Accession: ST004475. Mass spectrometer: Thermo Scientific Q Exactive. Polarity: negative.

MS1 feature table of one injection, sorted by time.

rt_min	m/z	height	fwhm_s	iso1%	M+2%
5.67	263.150	3.5e4	5	-	-
5.68	159.965	2.9e5	13	-	-
5.68	459.327	2.6e5	7	42	-
5.68	150.002	1.6e5	12	-	-
5.68	95.050	9.0e4	4	-	-
5.68	403.234	8.1e4	4	-	-
5.68	346.260	6.5e4	5	-	-
5.68	139.077	5.6e4	5	-	-
5.68	475.254	5.1e4	4	-	-
5.68	314.005	4.8e4	4	-	-
5.68	109.030	4.6e4	7	-	-
5.68	345.155	4.5e4	6	-	-
5.68	507.280	4.4e4	4	-	-
5.68	329.161	4.3e4	4	-	-
5.68	136.967	4.2e4	5	-	-
5.68	533.297	4.2e4	4	-	-
5.68	153.056	3.9e4	8	-	-
5.68	417.249	3.9e4	4	-	-
5.68	535.291	3.6e4	5	-	-
5.68	253.217	3.2e4	8	-	-
5.69	140.963	3.0e5	3	-	-
5.69	363.202	2.0e5	4	21	-
5.69	105.955	1.8e5	8	-	-
5.69	379.197	1.7e5	4	-	-
5.69	99.045	1.6e5	5	-	-
5.69	437.239	1.5e5	4	-	-
5.69	168.067	1.5e5	5	-	-
5.69	305.161	1.4e5	5	-	-
5.69	317.161	1.4e5	5	-	-
5.69	265.075	1.3e5	4	-	-
5.69	205.989	1.1e5	3	-	-
5.69	118.041	1.1e5	8	-	-
5.69	375.202	1.1e5	4	-	-
5.69	241.108	1.1e5	4	-	-
5.69	333.156	1.1e5	4	-	-
5.69	361.187	1.1e5	4	-	-
5.69	352.213	1.1e5	4	-	-
5.69	419.229	1.0e5	4	-	-
5.69	123.057	1.0e5	8	-	-
5.69	137.061	9.5e4	4	-	-
